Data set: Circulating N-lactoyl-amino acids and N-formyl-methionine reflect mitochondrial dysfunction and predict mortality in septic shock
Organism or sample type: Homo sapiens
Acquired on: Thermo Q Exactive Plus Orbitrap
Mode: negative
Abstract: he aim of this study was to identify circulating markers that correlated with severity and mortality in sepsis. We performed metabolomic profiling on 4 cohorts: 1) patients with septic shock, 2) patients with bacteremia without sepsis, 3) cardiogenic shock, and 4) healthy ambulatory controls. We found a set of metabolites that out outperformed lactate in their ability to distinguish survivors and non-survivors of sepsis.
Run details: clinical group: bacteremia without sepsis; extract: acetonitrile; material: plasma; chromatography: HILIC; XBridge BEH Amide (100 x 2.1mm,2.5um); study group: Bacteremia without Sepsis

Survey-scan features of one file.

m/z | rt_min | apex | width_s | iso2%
236.045 | 2.62 | 6.9e4 | 13 | -
193.062 | 2.64 | 1.1e6 | 10 | 8
103.004 | 2.64 | 5.1e5 | 28 | -
89.025 | 2.64 | 5.1e5 | 15 | -
180.034 | 2.64 | 4.6e5 | 13 | -
71.014 | 2.64 | 2.4e5 | 24 | -
92.023 | 2.64 | 2.4e5 | 15 | -
356.176 | 2.64 | 1.6e5 | 8 | -
508.226 | 2.64 | 1.5e5 | 14 | -
136.052 | 2.64 | 1.3e5 | 21 | -
114.028 | 2.64 | 1.1e5 | 23 | -
170.082 | 2.64 | 9.0e4 | 11 | -
141.003 | 2.64 | 6.3e4 | 11 | -
439.164 | 2.66 | 7.7e5 | 15 | -
112.004 | 2.66 | 3.7e5 | 10 | -
131.035 | 2.66 | 3.6e5 | 17 | -
118.041 | 2.66 | 3.1e5 | 16 | -
261.088 | 2.66 | 2.7e5 | 10 | -
152.071 | 2.66 | 1.9e5 | 13 | -
137.036 | 2.66 | 1.9e5 | 11 | -
173.082 | 2.66 | 1.5e5 | 17 | -
216.033 | 2.66 | 1.3e5 | 10 | -
234.033 | 2.66 | 1.0e5 | 7 | -
117.051 | 2.66 | 9.8e4 | 10 | -
138.020 | 2.66 | 8.0e4 | 14 | -
198.065 | 2.66 | 7.9e4 | 10 | -
239.023 | 2.66 | 7.9e4 | 7 | -
161.056 | 2.66 | 6.7e4 | 8 | -
646.382 | 2.66 | 5.6e4 | 7 | -
209.068 | 2.68 | 1.7e5 | 10 | -
171.066 | 2.68 | 1.3e5 | 12 | -
190.994 | 2.68 | 1.1e5 | 12 | -
250.108 | 2.68 | 8.0e4 | 11 | -
267.091 | 2.68 | 7.9e4 | 64 | -
142.062 | 2.68 | 6.9e4 | 8 | -
156.012 | 2.68 | 6.6e4 | 61 | -
271.076 | 2.68 | 5.4e4 | 19 | -
213.017 | 2.70 | 5.6e5 | 11 | -
210.044 | 2.70 | 2.5e5 | 13 | -
215.014 | 2.70 | 2.3e5 | 13 | -
164.002 | 2.70 | 1.4e5 | 17 | -
265.056 | 2.70 | 1.3e5 | 13 | -
218.989 | 2.70 | 1.1e5 | 17 | -
105.019 | 2.70 | 9.3e4 | 12 | -
221.999 | 2.70 | 7.7e4 | 22 | -
482.268 | 2.70 | 7.3e4 | 6 | -
341.073 | 2.70 | 5.6e4 | 7 | -
148.983 | 2.70 | 4.7e4 | 16 | -
165.019 | 2.70 | 4.4e4 | 27 | -
228.028 | 2.70 | 4.1e4 | 13 | -
164.035 | 2.70 | 3.4e4 | 7 | -
219.037 | 2.72 | 2.4e5 | 10 | -
96.970 | 2.72 | 2.4e5 | 10 | -
96.009 | 2.72 | 2.2e5 | 29 | -
633.296 | 2.72 | 7.0e4 | 6 | -
308.071 | 2.72 | 6.4e4 | 15 | -
130.011 | 2.72 | 5.9e4 | 22 | -
317.099 | 2.72 | 5.6e4 | 10 | -
99.009 | 2.74 | 1.1e6 | 24 | -
200.017 | 2.74 | 5.2e5 | 18 | -
114.020 | 2.74 | 2.8e5 | 24 | -
165.092 | 2.74 | 2.1e5 | 24 | -
125.035 | 2.74 | 2.0e5 | 11 | -
140.046 | 2.74 | 2.0e5 | 12 | -
227.087 | 2.74 | 1.9e5 | 16 | -
205.035 | 2.74 | 1.9e5 | 11 | -
127.001 | 2.74 | 1.8e5 | 33 | -
167.066 | 2.74 | 1.4e5 | 19 | -
185.068 | 2.74 | 1.2e5 | 11 | -
203.027 | 2.74 | 1.2e5 | 17 | -
86.970 | 2.74 | 9.2e4 | 28 | -
161.045 | 2.76 | 9.6e5 | 15 | -
197.007 | 2.76 | 7.1e5 | 19 | -
197.022 | 2.76 | 6.9e5 | 11 | 33
128.035 | 2.76 | 4.7e5 | 25 | -
257.078 | 2.76 | 4.2e5 | 12 | -
117.051 | 2.76 | 1.5e5 | 13 | -
307.005 | 2.76 | 4.9e4 | 13 | -
114.936 | 2.76 | 4.2e4 | 22 | -
293.055 | 2.78 | 6.5e5 | 11 | 33
212.981 | 2.78 | 9.1e4 | 17 | -
203.042 | 2.78 | 8.8e4 | 10 | -
199.038 | 2.78 | 6.1e4 | 10 | -
226.996 | 2.78 | 4.2e4 | 11 | -
105.038 | 2.78 | 4.1e4 | 30 | -
166.027 | 2.78 | 3.9e4 | 18 | -
210.088 | 2.78 | 3.6e4 | 10 | -
143.108 | 2.80 | 5.9e5 | 23 | -
320.073 | 2.80 | 1.3e5 | 8 | -
196.047 | 2.80 | 1.0e5 | 11 | -
224.041 | 2.80 | 6.7e4 | 7 | -
117.013 | 2.80 | 6.5e4 | 12 | -
244.028 | 2.82 | 4.0e5 | 15 | -
87.012 | 2.82 | 2.6e5 | 7 | -
578.246 | 2.82 | 1.8e5 | 16 | -
117.052 | 2.82 | 1.5e5 | 13 | -
87.037 | 2.82 | 1.3e5 | 11 | -
86.982 | 2.82 | 1.3e5 | 6 | -
125.024 | 2.82 | 1.1e5 | 29 | -
706.391 | 2.82 | 7.3e4 | 8 | -
